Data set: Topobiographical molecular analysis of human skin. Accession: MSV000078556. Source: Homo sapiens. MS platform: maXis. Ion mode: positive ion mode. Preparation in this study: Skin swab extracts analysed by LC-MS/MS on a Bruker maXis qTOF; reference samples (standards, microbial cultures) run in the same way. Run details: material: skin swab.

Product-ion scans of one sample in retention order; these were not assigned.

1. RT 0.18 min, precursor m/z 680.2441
strong (>30%): 337.1026 365.1344 366.1369
medium (5-30%): 338.1066 367.1412 368.1464
weak (<5%): 364.1776 365.3051 371.2110 387.8962 437.0298 536.5283 557.5266

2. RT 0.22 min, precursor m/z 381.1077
strong (>30%): 203.0517 381.1097
medium (5-30%): 200.0420 202.0201 204.0541 235.0637 258.0925 276.1442 293.0634 313.2020 335.0267 338.0268 352.1118
weak (<5%): 191.0414

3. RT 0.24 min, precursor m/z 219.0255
strong (>30%): 219.0264
medium (5-30%): 191.0394 200.0433 209.0462
weak (<5%): 119.0183 125.9865 129.0103 137.0024 147.0131 149.0134 158.0265 192.0599 201.0393 217.0151

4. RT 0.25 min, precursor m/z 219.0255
strong (>30%): 219.0267
medium (5-30%): 135.0016 162.0627 200.0422 203.0547 209.0511 217.0810
weak (<5%): 105.0339 110.0727 128.9879 175.1172 177.0104 182.0378 201.0395

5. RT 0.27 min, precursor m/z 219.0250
strong (>30%): 219.0247
medium (5-30%): 90.9931 112.0756 114.0903 121.0373 128.0298 181.0436 191.0355 192.0591 201.0832 202.0326 209.0383 211.0900 217.1527

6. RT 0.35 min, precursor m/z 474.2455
strong (>30%): 132.1010 163.0719
medium (5-30%): 105.0322 105.0621 130.0482 133.1035 134.0436 143.0837 145.0524 158.0845 159.0918 325.1105 343.1517 346.0108

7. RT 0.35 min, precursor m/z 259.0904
strong (>30%): 130.0494 132.1015
medium (5-30%): 131.0525 139.0515 191.0408 257.2454
weak (<5%): 95.0580 121.0425 169.0276 183.0446 203.0567 239.1367 241.1189 259.0889

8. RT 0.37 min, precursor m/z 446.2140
strong (>30%): 132.1014
medium (5-30%): 105.0340 106.0473 110.0703 123.0403 130.0951 133.1045 149.0583 150.0652 159.0904 163.0729 169.1050 362.1016 371.0774

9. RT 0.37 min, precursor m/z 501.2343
strong (>30%): 159.0913 163.0737
medium (5-30%): 105.0313 116.0545 130.0510 143.0698 158.0819 160.0933 164.0782 189.1181 193.9759 254.0078 343.1546 434.1147

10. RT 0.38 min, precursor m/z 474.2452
strong (>30%): 132.1021 159.0907
medium (5-30%): 105.0338 149.0587 160.0930 163.0762 164.0784 343.1518 346.0074
weak (<5%): 133.1035 142.0607 143.0751 344.1543 474.2437

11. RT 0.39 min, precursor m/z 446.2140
strong (>30%): 132.1013
medium (5-30%): 105.0337 130.0511 149.0596 188.0003 197.0925 269.0536 287.0473 303.0818 320.2255 437.2011
weak (<5%): 134.0422 148.9721 173.0133

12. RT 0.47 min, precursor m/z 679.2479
strong (>30%): 337.1049 365.1353
medium (5-30%): 149.0544 204.0665 266.9832 325.1177 334.8906 338.1086 366.1339 367.1414 379.2099 412.0689 485.1086 552.9688

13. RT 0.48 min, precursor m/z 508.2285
strong (>30%): 120.0804 166.0858
medium (5-30%): 110.0661 122.0828 139.0108 163.0706 167.0878 267.0810 337.1062 342.1111 365.1383 383.0525 394.1277 455.4411

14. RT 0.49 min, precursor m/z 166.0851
strong (>30%): 120.0805 166.0854
medium (5-30%): 103.0535 121.0832
weak (<5%): 149.0594

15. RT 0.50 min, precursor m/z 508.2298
strong (>30%): 120.0794 166.0858
medium (5-30%): 104.0569 105.0381 121.0847 147.0780 163.0736 167.0873 168.0801 215.0628 225.9708 253.0486 337.1025 347.0343

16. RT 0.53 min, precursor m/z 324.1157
strong (>30%): 192.0752 285.2784
medium (5-30%): 103.0564 120.0828 150.0665 163.0535 166.0836 193.0786 263.0412 267.2652 286.2831 299.0214 303.2845 324.1171

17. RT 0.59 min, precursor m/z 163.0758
strong (>30%): 120.0803 163.0751
medium (5-30%): 103.0555 105.0336 107.0474 127.0733 131.0515 149.0574
weak (<5%): 91.0508 106.0364 131.0364 141.9745 143.0005 144.0700

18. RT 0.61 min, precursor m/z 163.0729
strong (>30%): 120.0802 163.0748
medium (5-30%): 103.0535 105.0327 106.0338 127.0749
weak (<5%): 116.9645 118.0636 126.0422 139.9830 145.1004 149.0565 152.0526

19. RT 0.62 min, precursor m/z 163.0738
strong (>30%): 105.0327 120.0800 163.0742
medium (5-30%): 100.9681 103.0538 127.0732 131.0491 149.0580
weak (<5%): 93.0681 107.0506 109.0963 132.0219 143.0362 144.9878

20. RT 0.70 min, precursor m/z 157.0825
strong (>30%): 141.0875 157.0841
medium (5-30%): 99.0475 110.0257 113.0623 123.0440 137.0230 139.0760 141.0546 143.0291 144.0438 155.0331 155.0698 155.1064

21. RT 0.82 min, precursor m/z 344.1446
strong (>30%): 105.0322 163.0744
medium (5-30%): 106.0368 110.0691 127.0016 139.0883 164.0795 167.0688 179.0509 193.0799 197.0506 242.9955 266.0909 301.0293

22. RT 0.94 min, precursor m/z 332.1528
strong (>30%): 105.0333 149.0589
medium (5-30%): 106.0352 150.0598 271.0953
weak (<5%): 137.0650 154.9739 157.0810 171.0625 199.0992 231.1677 265.0603 279.0384 304.0722

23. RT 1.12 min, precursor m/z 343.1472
strong (>30%): 105.0331 163.0743
medium (5-30%): 106.0360 132.0767 164.0785
weak (<5%): 99.8882 107.0358 132.1133 144.0795 158.0936 209.0699 248.0764 258.0416 287.0829

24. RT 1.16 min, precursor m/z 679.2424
strong (>30%): 337.1040 365.1344 366.1386
medium (5-30%): 157.0699 338.1052 339.1175 341.9752 365.2182 367.0099 369.1144 399.0691 473.6910 474.5742 564.3503

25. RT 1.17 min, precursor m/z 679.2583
strong (>30%): 337.1021 365.1331
medium (5-30%): 137.9883 286.9951 338.1044 366.1402 367.1374
weak (<5%): 266.0485 311.0384 316.1257 342.1553 505.7111 551.5719 580.1012

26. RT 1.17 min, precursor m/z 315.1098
strong (>30%): 105.0321 149.0586
medium (5-30%): 115.0095 124.9908 129.0869 139.0764 150.0640 177.0902 177.9909 194.9296 259.0228 282.1556 295.9865 296.1097

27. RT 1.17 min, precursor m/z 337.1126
strong (>30%): 188.0695
medium (5-30%): 105.0336 115.0522 118.0646 166.9736 205.0939 206.0957 207.0616 208.0821 264.0643 269.0174 305.8707 318.1189 319.1055

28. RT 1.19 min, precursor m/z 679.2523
strong (>30%): 337.1037 365.1332
medium (5-30%): 164.0764 366.1357 437.4542 601.0546 677.6584
weak (<5%): 105.0316 197.0142 227.0772 324.0970 347.0194 367.1434 471.1456

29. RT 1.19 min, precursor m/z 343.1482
strong (>30%): 105.0335 163.0738
medium (5-30%): 106.0375 157.0803 163.1169 164.0777 167.0841 190.0721 205.1102 207.0252 228.1307 245.0447 285.0613 291.2037

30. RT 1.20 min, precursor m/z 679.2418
strong (>30%): 337.1023 365.1352
medium (5-30%): 338.1060 339.1078 366.1375 367.1433
weak (<5%): 163.0764 365.1865 369.1270 622.0828

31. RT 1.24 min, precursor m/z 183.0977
strong (>30%): 183.0976
medium (5-30%): 97.9678 100.9961 123.0491 139.0695 139.9830 141.9556 142.9601 162.0118 163.0307 163.9382 165.0653 165.0882 181.0849

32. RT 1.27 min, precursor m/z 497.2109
strong (>30%): 337.1039
medium (5-30%): 190.0750 245.0670 281.1481 299.1144 338.1042 365.1364 417.1092 495.2001
weak (<5%): 165.0244 209.0872 311.0561 314.9463 339.1115

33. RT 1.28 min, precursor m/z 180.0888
strong (>30%): 139.0062 142.9910 143.1065 155.0366 171.0859 180.0893
medium (5-30%): 97.9669 125.0620 127.0979 141.9605 143.0243 145.9278 157.9768 168.0905

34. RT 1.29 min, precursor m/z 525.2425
strong (>30%): 365.1359 366.1378
medium (5-30%): 128.9628 167.0713 213.1023 299.0696 337.1003 338.1002 342.0488 369.1460 370.0442 446.1296 511.1177 523.2755

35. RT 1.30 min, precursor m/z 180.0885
strong (>30%): 125.0960 141.9602 143.1062 171.0833 180.0893
medium (5-30%): 111.0867 140.9537 144.1058 147.0032 152.0427 157.0175 159.9710 160.9986 168.0905

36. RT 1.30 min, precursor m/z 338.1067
strong (>30%): 183.0989 338.1061
medium (5-30%): 105.0336 110.0703 148.0585 163.0763 171.0886 173.0419 181.0917 192.0039 257.0946 260.1423 262.2904 334.3597

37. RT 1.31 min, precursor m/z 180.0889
strong (>30%): 125.0980 141.9575 143.1063 171.0838 180.0885
medium (5-30%): 118.0451 125.9863 137.0586 139.0671 144.9854 145.0165 159.9699 163.1372 165.0861

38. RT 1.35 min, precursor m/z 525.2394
strong (>30%): 365.1342
medium (5-30%): 150.9831 291.0818 307.1622 310.1031 337.1005 363.0974 366.1380 367.1424
weak (<5%): 105.0337 163.0713 213.1052 267.1523 440.0531

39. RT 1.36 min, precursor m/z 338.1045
strong (>30%): 183.1004 206.0917 248.0907 338.1081
medium (5-30%): 146.0599 150.0611 179.0668 181.0891 182.0831 200.0874 215.0425 217.0676 246.0739 257.0910

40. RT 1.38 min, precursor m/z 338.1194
strong (>30%): 149.0617 165.0831 183.0986 206.0921 248.0852 257.0919
medium (5-30%): 125.0927 143.1075 177.0638 179.0508 187.0364 223.0931 248.1139 249.0512

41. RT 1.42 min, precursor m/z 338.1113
strong (>30%): 183.0964 338.1071
medium (5-30%): 107.0871 173.0470 179.0723 180.0950 205.0787 206.0917 219.0608 225.1048 248.0824 257.0617 257.0901 322.1347

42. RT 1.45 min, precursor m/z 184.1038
strong (>30%): 97.9664 109.0776 131.1028 138.0444 141.9553 143.9554 160.0564 165.0942 167.0275 177.0055 184.1017
medium (5-30%): 155.0754 159.9660 166.0936

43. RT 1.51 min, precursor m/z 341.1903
strong (>30%): 105.0333 163.0749 181.0836 183.0984
medium (5-30%): 106.0344 115.0735 164.0789
weak (<5%): 105.9627 117.0031 123.0425 160.9859 215.0569 225.0095 226.1083

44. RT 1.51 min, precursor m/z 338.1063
strong (>30%): 181.0838 183.0971 338.1070
medium (5-30%): 153.0543 157.0997 180.0925 182.0844 195.0962 215.0715 253.0233 261.1358 310.1870 319.0664 335.1600

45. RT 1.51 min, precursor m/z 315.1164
strong (>30%): 105.0333 149.0590
medium (5-30%): 106.0339 141.0941 150.0642 163.0484 172.0104 179.1066 181.0141 202.0127 214.0319 217.0148 228.0047 248.0795

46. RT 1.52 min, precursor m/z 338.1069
strong (>30%): 181.0842 183.0996 338.1066
medium (5-30%): 105.0316 111.1199 143.9554 179.0643 182.0826 221.0636 233.0851 240.1124 248.0920 257.0906 258.1149

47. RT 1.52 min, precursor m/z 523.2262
strong (>30%): 365.1329
medium (5-30%): 97.0278 125.0953 197.0421 202.0607 228.0407 261.1486 264.1160 337.1003 339.1134 365.3587 366.1374 434.1382 507.8864

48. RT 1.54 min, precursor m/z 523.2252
strong (>30%): 365.1348 366.1354
medium (5-30%): 163.0710 181.0837 235.0805 243.0294 255.0767 276.0740 289.0331 337.1066 365.4043 370.2162 403.1623 427.1040

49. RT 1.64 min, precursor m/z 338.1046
strong (>30%): 181.0833 338.1094
medium (5-30%): 93.0509 166.9737 183.0990 184.1033 196.9808 257.2469 259.0774 275.2621 284.8740 323.1008 325.0965 336.1800

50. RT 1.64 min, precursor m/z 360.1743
strong (>30%): 105.0326 163.0751
medium (5-30%): 140.0468 155.0689 163.0281 164.0773 199.0600 199.1759 230.1020 231.0016 231.1738 243.0512 255.0959 278.0962

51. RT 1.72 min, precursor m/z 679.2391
strong (>30%): 337.1025 365.1335 366.1414
medium (5-30%): 234.1486 306.9390 327.0313 337.0370 338.1059 350.9824 364.9787 431.9040 528.8704 561.0111 589.0853

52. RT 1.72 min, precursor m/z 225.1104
strong (>30%): 225.1084
medium (5-30%): 99.0059 113.9680 127.1125 149.0579 162.9925 177.0558 183.0581 183.0966 186.0507 189.0538 191.1485 197.1007 209.1384

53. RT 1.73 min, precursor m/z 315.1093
strong (>30%): 105.0323 149.0586
medium (5-30%): 150.0599 313.1563
weak (<5%): 95.0890 105.9095 118.0420 123.0822 148.8967 161.9966 225.1050 249.7231 264.0547 279.1613

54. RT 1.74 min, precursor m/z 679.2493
strong (>30%): 337.1039 365.1350
medium (5-30%): 147.1141 245.0855 271.0332 285.0215 301.0153 323.1170 338.1053 366.1351 433.0783 447.0033 522.7661 536.9112

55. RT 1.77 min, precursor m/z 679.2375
strong (>30%): 337.1021 365.1323
medium (5-30%): 136.0451 332.0587 338.1102 339.1147 356.9633 366.1381 368.1379 522.0024 527.5679 536.5240 573.6402 670.5040

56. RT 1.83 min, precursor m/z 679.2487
strong (>30%): 337.1022 365.1337 366.1373
medium (5-30%): 332.9468 338.1028 662.8295
weak (<5%): 235.0560 266.9278 316.0760 335.1488 358.9681 366.1835 473.2363 579.1579

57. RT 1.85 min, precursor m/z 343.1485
strong (>30%): 105.0330 163.0743 164.0770
medium (5-30%): 106.0366 121.0328 153.0863 161.0591 183.1011 197.0923 219.0374 252.9695 255.0354 341.1670 341.2952

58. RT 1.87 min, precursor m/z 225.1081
strong (>30%): 223.0930 225.1083
medium (5-30%): 119.0507 132.9624 139.1093 147.0538 151.0465 157.9856 181.9515 182.0534 204.0665 207.0595 207.1011 209.1546

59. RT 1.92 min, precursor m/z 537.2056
strong (>30%): 337.1033 338.1059
medium (5-30%): 106.0364 110.0766 199.0950 205.1045 223.0920 225.1117 365.1345 366.1438 384.0025 403.1103 512.2281 526.9838

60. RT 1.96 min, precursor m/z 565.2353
strong (>30%): 365.1351
medium (5-30%): 139.1115 210.9656 225.1095 253.1050 331.0885 335.0229 366.1393 367.1427
weak (<5%): 137.0603 139.0365 226.1112 337.1001 383.1418
